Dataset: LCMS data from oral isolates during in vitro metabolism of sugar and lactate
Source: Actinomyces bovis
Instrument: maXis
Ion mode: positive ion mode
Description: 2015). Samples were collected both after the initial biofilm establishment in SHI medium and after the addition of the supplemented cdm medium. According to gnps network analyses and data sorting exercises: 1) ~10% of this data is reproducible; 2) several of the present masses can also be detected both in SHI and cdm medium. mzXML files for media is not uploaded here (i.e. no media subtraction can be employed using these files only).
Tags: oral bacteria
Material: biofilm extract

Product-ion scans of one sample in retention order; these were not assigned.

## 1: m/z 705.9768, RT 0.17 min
large, above 50% of base peak: [644.009]
medium, 15-50%: [645.016]
small, below 15%: [235.043 332.929 352.831 358.970 394.882 448.841 469.894 476.896 515.091 540.914 542.540 556.588 599.969 603.846 607.455 622.950 631.969 639.350 648.749 705.983]

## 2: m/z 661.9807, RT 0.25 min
large, above 50% of base peak: [659.982]
medium, 15-50%: [661.982]
small, below 15%: [114.893 122.923 219.032 221.026 232.903 238.903 242.925 250.868 254.899 260.950 270.875 270.977 330.906 338.866 359.011 390.886 437.029 480.859 593.983 660.170]

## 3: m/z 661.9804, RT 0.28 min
large, above 50% of base peak: [659.983]
medium, 15-50%: [180.905 196.878 203.052 219.026 266.875 284.888 300.868 338.816 365.100 370.754 382.864 448.696 462.756 661.977]
small, below 15%: [218.858 234.040 324.766 383.945 446.671 558.909 620.841]

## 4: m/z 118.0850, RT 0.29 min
large, above 50% of base peak: [118.086]
medium, 15-50%: [116.071]
small, below 15%: [98.984]

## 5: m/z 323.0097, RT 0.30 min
large, above 50% of base peak: [142.947]
small, below 15%: [97.029 124.936 127.033 130.964 145.048 163.059 166.977 184.104 187.084 195.017 200.974 203.052 204.974 233.061 247.046 252.910 272.064 284.888 321.096 321.121 321.153]

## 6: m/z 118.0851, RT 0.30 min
large, above 50% of base peak: [116.070 118.085]
small, below 15%: [102.059]

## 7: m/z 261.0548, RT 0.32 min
large, above 50% of base peak: [98.983]
medium, 15-50%: [97.028 127.036 136.929 140.020 145.049 164.929 240.925 261.057]
small, below 15%: [113.021 115.059 128.042 138.927 171.044 193.054 197.088 198.024 202.984 229.031 239.140 243.053 244.886]

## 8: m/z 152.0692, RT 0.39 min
large, above 50% of base peak: [150.127]
medium, 15-50%: [134.095 135.103]
small, below 15%: [121.082 136.107 150.078]

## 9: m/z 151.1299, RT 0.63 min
large, above 50% of base peak: [135.104]
medium, 15-50%: [132.002 134.095 136.107 151.130]
small, below 15%: [91.057 93.068 106.066 110.981 116.931 117.066 119.069 120.078 128.985 133.005 134.941 136.127 148.142]

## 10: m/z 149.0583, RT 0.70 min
large, above 50% of base peak: [134.094 135.104]
medium, 15-50%: [136.106]
small, below 15%: [105.057 107.080 108.079 110.014 110.974 115.051 118.061 120.080 128.956 129.950 132.003 132.078 134.823 134.943 138.094 147.025]

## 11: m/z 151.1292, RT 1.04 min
large, above 50% of base peak: [135.103]
medium, 15-50%: [134.097 151.129]
small, below 15%: [90.974 106.064 108.985 110.006 110.972 120.080 128.020 132.004 136.072 136.106 136.934 143.004 148.121 149.113]

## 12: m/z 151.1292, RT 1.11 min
large, above 50% of base peak: [134.097 135.104]
medium, 15-50%: [120.080 136.107 151.130]
small, below 15%: [97.073 107.071 108.068 116.931 117.069 118.063 118.968 119.071 122.054 122.100 128.988 132.001 134.938 135.063 136.973 137.111 148.116]

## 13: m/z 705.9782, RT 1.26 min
large, above 50% of base peak: [644.008]
medium, 15-50%: [358.992 569.066 602.022 645.010 705.971]
small, below 15%: [150.973 211.146 365.135 377.680 436.888 478.971 523.167 536.226 559.926 611.991 622.027 637.956 641.233 643.876 646.027 700.857]

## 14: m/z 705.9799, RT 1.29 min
large, above 50% of base peak: [644.010]
medium, 15-50%: [420.378 582.024 645.010]
small, below 15%: [103.004 277.992 329.257 382.994 431.364 492.896 528.845 529.958 530.558 536.853 537.526 576.922 593.958 602.011 606.876 614.421 622.038 648.667]

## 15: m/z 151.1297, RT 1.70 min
large, above 50% of base peak: [135.103]
medium, 15-50%: [120.082 134.095 136.105]
small, below 15%: [93.072 98.021 105.065 106.065 107.071 110.007 119.014 121.082 124.016 136.932 148.116 149.115 151.130]

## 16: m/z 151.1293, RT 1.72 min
large, above 50% of base peak: [135.104]
medium, 15-50%: [134.097 151.130]
small, below 15%: [93.056 94.067 106.065 107.074 110.005 110.977 117.010 118.919 120.078 121.025 121.083 125.056 128.981 132.004 135.128 136.106 149.115]

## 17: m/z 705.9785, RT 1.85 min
large, above 50% of base peak: [644.009]
medium, 15-50%: [645.006 705.970]
small, below 15%: [289.941 357.907 443.192 473.962 497.915 500.943 518.004 533.593 543.179 559.841 593.983 602.012 606.239 622.004 644.184 646.014 647.816 662.026 665.010]

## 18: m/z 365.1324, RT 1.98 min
large, above 50% of base peak: [365.134]
medium, 15-50%: [299.092 317.096]
small, below 15%: [125.069 178.022 189.065 199.065 234.089 235.077 238.906 242.005 275.080 284.081 289.111 297.149 312.922 315.059 317.044 317.189 342.103 361.122 363.115]

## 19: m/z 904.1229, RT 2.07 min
large, above 50% of base peak: [644.010]
medium, 15-50%: [283.104 645.010]
small, below 15%: [225.041 226.949 284.104 339.010 362.061 508.554 509.366 573.948 576.387 622.051 632.359 646.002 667.923 688.535 702.861 709.376 750.724 757.967 793.411]

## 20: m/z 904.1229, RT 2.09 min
large, above 50% of base peak: [644.010]
medium, 15-50%: [283.105 645.014]
small, below 15%: [199.900 284.111 339.982 509.362 510.922 518.897 551.407 602.018 604.389 635.917 646.003 699.930 760.078 770.798 773.619 813.852 848.100 897.902]

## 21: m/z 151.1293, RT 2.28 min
large, above 50% of base peak: [134.095 135.103]
medium, 15-50%: [136.107 151.128]
small, below 15%: [105.999 110.003 110.056 118.072 120.079 121.080 128.981 132.003 136.927 137.155 148.111]

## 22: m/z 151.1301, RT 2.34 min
large, above 50% of base peak: [134.095 135.103]
medium, 15-50%: [120.080 151.129]
small, below 15%: [87.958 91.055 112.010 119.021 122.093 123.045 128.018 132.002 136.104 148.108]

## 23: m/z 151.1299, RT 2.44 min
large, above 50% of base peak: [134.096 135.103]
medium, 15-50%: [120.083 136.108 151.130]
small, below 15%: [108.079 110.012 121.082 122.096 124.012 128.020 128.983 130.953 132.000 132.018 133.006 134.011 134.942 148.108 149.067]

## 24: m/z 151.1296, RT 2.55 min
large, above 50% of base peak: [135.103]
medium, 15-50%: [120.079 134.097 136.106 151.130]
small, below 15%: [88.016 105.028 110.975 117.068 118.068 121.084 122.021 128.024 128.985 132.001 133.925 133.960 137.109 138.159 139.087 146.987 148.111]

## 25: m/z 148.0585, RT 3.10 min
large, above 50% of base peak: [135.103]
medium, 15-50%: [124.013 134.095]
small, below 15%: [103.997 106.004 112.951 126.966 128.952 132.001]

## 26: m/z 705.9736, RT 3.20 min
large, above 50% of base peak: [644.008]
medium, 15-50%: [237.856 359.117 542.860 582.015 645.026 665.672 705.963]
small, below 15%: [245.943 326.001 435.978 444.819 460.994 509.802 518.009 522.981 523.464 550.944 601.984 602.020 644.513 675.190]

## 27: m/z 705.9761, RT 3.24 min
large, above 50% of base peak: [644.008]
medium, 15-50%: [477.222 518.231 645.007]
small, below 15%: [224.101 244.840 286.957 347.947 466.419 499.907 515.092 518.063 526.975 528.919 602.023 605.970 622.038 623.487 647.012 664.158 679.821 705.973]

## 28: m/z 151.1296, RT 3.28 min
large, above 50% of base peak: [135.104]
medium, 15-50%: [134.094 136.105 151.131]
small, below 15%: [109.064 119.959 120.080 121.025 121.082 128.024 130.018 132.003 146.996 148.120]

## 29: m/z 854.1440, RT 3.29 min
large, above 50% of base peak: [644.009]
medium, 15-50%: [645.007]
small, below 15%: [342.854 385.213 392.958 414.823 473.495 497.968 498.835 524.534 546.371 550.034 602.033 607.387 622.032 623.045 639.767 647.887 657.058 691.023 769.749 770.776]

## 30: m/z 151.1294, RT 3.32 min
large, above 50% of base peak: [135.103]
medium, 15-50%: [120.079 134.096 151.130]
small, below 15%: [93.053 93.072 100.952 106.067 110.005 110.972 118.007 121.089 128.979 132.003 134.940 136.107 146.999 148.111]

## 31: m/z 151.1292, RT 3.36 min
large, above 50% of base peak: [134.096 135.103]
medium, 15-50%: [110.974 120.078 136.109 151.128]
small, below 15%: [91.052 98.959 115.047 122.096 130.973 132.003 134.938 135.142 137.113 138.092 146.994 148.179]

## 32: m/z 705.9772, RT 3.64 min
large, above 50% of base peak: [644.007]
medium, 15-50%: [542.948 637.720]
small, below 15%: [159.030 226.122 311.884 327.908 465.152 485.343 493.453 503.937 560.096 584.019 595.410 601.993 602.030 616.406 618.933 643.927 646.010 685.296 705.974]

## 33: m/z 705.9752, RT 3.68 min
large, above 50% of base peak: [644.010]
medium, 15-50%: [508.980 602.017 645.016 705.970]
small, below 15%: [205.008 293.009 348.973 352.787 435.973 447.333 456.212 508.855 532.775 540.997 570.544 579.995 601.310 619.023 643.937 666.818 681.504]

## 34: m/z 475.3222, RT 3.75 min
large, above 50% of base peak: [475.323]
small, below 15%: [173.010 177.908 210.958 219.082 280.907 306.938 315.038 323.841 327.926 333.944 346.987 354.917 355.183 360.809 375.163 376.822 425.873 442.505 449.934 473.010 473.283]

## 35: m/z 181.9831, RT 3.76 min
large, above 50% of base peak: [160.050]
medium, 15-50%: [169.055]
small, below 15%: [97.967 101.947 115.032 119.961 120.045 130.061 137.956 138.056 141.960 142.043 142.975 147.030 147.163 151.047 155.074 160.992 165.034 172.056 172.108 180.073]

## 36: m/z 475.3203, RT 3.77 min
large, above 50% of base peak: [475.325]
medium, 15-50%: [283.076]
small, below 15%: [189.041 225.052 244.927 267.109 282.143 284.085 298.936 301.098 302.052 340.049 362.054 364.086 391.119 392.967 412.116 421.265 451.053 454.055 454.535 456.004]

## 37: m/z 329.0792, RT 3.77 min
large, above 50% of base peak: [283.075 301.087 319.095]
medium, 15-50%: [267.105 302.083 329.080]
small, below 15%: [136.007 138.015 154.018 191.027 199.925 229.047 247.072 252.921 252.944 274.074 284.941 288.077 304.974 308.138 310.094 320.115]

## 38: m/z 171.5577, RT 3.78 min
large, above 50% of base peak: [132.002 160.049 169.055]
medium, 15-50%: [109.076 118.057 120.044 124.012 126.975 142.038 151.046 152.051 161.062 162.049 162.070 166.004 168.994]
small, below 15%: [103.053 110.973 118.984 128.045 135.003 162.003]

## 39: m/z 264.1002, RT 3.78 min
large, above 50% of base peak: [264.102]
medium, 15-50%: [97.042 125.983 126.026 130.050 141.042 154.075 176.986 181.047 189.046 194.004 197.969 199.063 208.072 213.021 221.940 245.127 262.130]
small, below 15%: [103.057 202.120 226.078 241.009]

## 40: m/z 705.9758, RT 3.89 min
large, above 50% of base peak: [644.006]
medium, 15-50%: [645.011 646.819 659.469 687.993]
small, below 15%: [135.001 240.923 260.976 360.352 393.069 476.970 490.958 501.367 533.524 551.912 612.775 623.418 642.151 656.646 663.902 666.690 689.988]

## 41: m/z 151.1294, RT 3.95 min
large, above 50% of base peak: [135.103]
medium, 15-50%: [134.097 136.108]
small, below 15%: [87.962 110.058 110.974 114.991 118.005 118.062 119.074 120.083 121.082 122.098 132.003 135.137 137.109 148.114 151.131]

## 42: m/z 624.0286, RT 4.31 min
large, above 50% of base peak: [622.029]
small, below 15%: [393.971 455.987 475.992 477.989 540.006 558.014]

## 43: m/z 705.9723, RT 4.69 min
large, above 50% of base peak: [644.007]
medium, 15-50%: [283.981 450.018 645.014 705.973]
small, below 15%: [256.001 345.420 390.965 412.463 429.006 433.384 433.969 434.877 454.025 520.009 538.233 567.885 601.994 603.018 610.988 629.085 692.914]

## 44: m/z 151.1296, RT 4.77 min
large, above 50% of base peak: [135.104]
medium, 15-50%: [120.079 134.096]
small, below 15%: [108.081 118.065 132.001 136.107 137.111 151.131]

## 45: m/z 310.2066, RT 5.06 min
large, above 50% of base peak: [250.176]
medium, 15-50%: [251.178 310.205]
small, below 15%: [184.988 199.891 217.075 228.944 230.891 239.276 246.068 246.953 253.102 257.963 267.899 269.158 270.914 288.932 291.139 292.907]

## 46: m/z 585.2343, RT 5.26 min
large, above 50% of base peak: [263.138]
medium, 15-50%: [120.080 148.042 231.112 241.094 264.141 567.235 568.223 585.241]
small, below 15%: [164.071 176.030 177.036 240.009 289.962 374.208 394.969 396.902 420.154 422.164 431.960 485.168 492.406]

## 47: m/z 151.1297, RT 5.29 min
large, above 50% of base peak: [134.095 135.103]
medium, 15-50%: [120.082 151.132]
small, below 15%: [105.053 106.066 110.973 112.956 116.059 121.075 122.023 122.096 130.018 132.078 134.135 136.103 137.118 146.992 149.118]

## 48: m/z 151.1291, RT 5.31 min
large, above 50% of base peak: [135.103]
medium, 15-50%: [120.080 134.096 136.105 151.129]
small, below 15%: [106.005 106.066 122.021 128.986 132.004 132.085 134.939 135.135]

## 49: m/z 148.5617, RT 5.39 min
large, above 50% of base peak: [135.103]
medium, 15-50%: [134.095]
small, below 15%: [90.978 91.055 106.005 106.065 107.006 107.071 117.066 118.059 119.067 120.080 121.086 122.019 122.054 124.014 131.999 136.106 142.032 146.996 147.030]

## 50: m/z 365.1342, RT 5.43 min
large, above 50% of base peak: [365.135]
medium, 15-50%: [107.965 289.989 328.997]
small, below 15%: [178.015 181.071 196.917 208.057 210.025 226.952 283.954 305.096 316.920 317.973 319.942 328.958 330.146 338.809 343.216 343.950 347.001 352.028]

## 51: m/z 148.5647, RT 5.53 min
large, above 50% of base peak: [135.104]
medium, 15-50%: [120.080 134.097]
small, below 15%: [109.991 113.986 121.091 122.063 123.100 123.972 124.016 128.947 132.001 132.087 134.004 136.107 137.151 147.031]

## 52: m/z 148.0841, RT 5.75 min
large, above 50% of base peak: [135.103]
medium, 15-50%: [134.095]
small, below 15%: [94.079 106.001 107.072 120.080 122.019 122.098 123.965 124.015 125.018 132.003]

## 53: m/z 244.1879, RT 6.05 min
large, above 50% of base peak: [226.179]
medium, 15-50%: [163.146 180.173 198.185 208.171 227.181]
small, below 15%: [100.076 107.085 110.072 128.105 130.996 139.146 154.156 156.105 156.176 164.150 180.207 181.159 189.128 209.174 228.185 228.191]

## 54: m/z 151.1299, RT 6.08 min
large, above 50% of base peak: [135.104]
medium, 15-50%: [134.096]
small, below 15%: [120.079 122.097 136.107 151.130]

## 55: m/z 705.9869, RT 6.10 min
large, above 50% of base peak: [644.007]
small, below 15%: [116.078 171.060 255.138 411.930 422.924 466.419 477.927 484.480 500.013 539.115 563.523 589.858 600.515 603.919 615.300 616.154 620.906 641.178 645.008 645.984 705.982]

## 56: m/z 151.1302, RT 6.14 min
large, above 50% of base peak: [135.104]
medium, 15-50%: [134.095 151.130]
small, below 15%: [106.061 120.081 121.087 132.002 136.108 149.117]

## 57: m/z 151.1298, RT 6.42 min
large, above 50% of base peak: [135.104]
medium, 15-50%: [120.080 134.095 136.106 151.130]
small, below 15%: [131.999]

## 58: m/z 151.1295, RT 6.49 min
large, above 50% of base peak: [135.104]
medium, 15-50%: [120.081 134.096]
small, below 15%: [136.108 151.131]

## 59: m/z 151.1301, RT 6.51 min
large, above 50% of base peak: [135.103]
medium, 15-50%: [120.080 134.095 136.105 151.130]
small, below 15%: [122.094]

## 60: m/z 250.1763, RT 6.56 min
large, above 50% of base peak: [250.178]
small, below 15%: [97.989 100.995 101.957 153.059 166.936 172.124 173.000 184.134 184.953 187.094 187.953 202.970 211.053 212.945 214.030 235.822 248.114]

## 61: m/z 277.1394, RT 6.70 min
large, above 50% of base peak: [277.141]
medium, 15-50%: [201.047]
small, below 15%: [110.010 145.020 167.032 192.935 193.976 199.031 203.941 206.988 213.943 219.055 220.951 229.939 236.106 249.974 250.934 256.983 259.166 261.137 265.977 275.143]

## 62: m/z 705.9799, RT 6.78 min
large, above 50% of base peak: [644.009]
medium, 15-50%: [177.028 533.860 539.915 563.534 645.013]
small, below 15%: [261.198 287.176 412.855 431.059 488.958 494.156 524.333 565.530 574.969 611.602 615.364 620.935 625.939 644.826 657.982 705.973]

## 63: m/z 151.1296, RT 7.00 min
large, above 50% of base peak: [135.104]
medium, 15-50%: [134.096 151.129]
small, below 15%: [120.081 122.095 136.107]
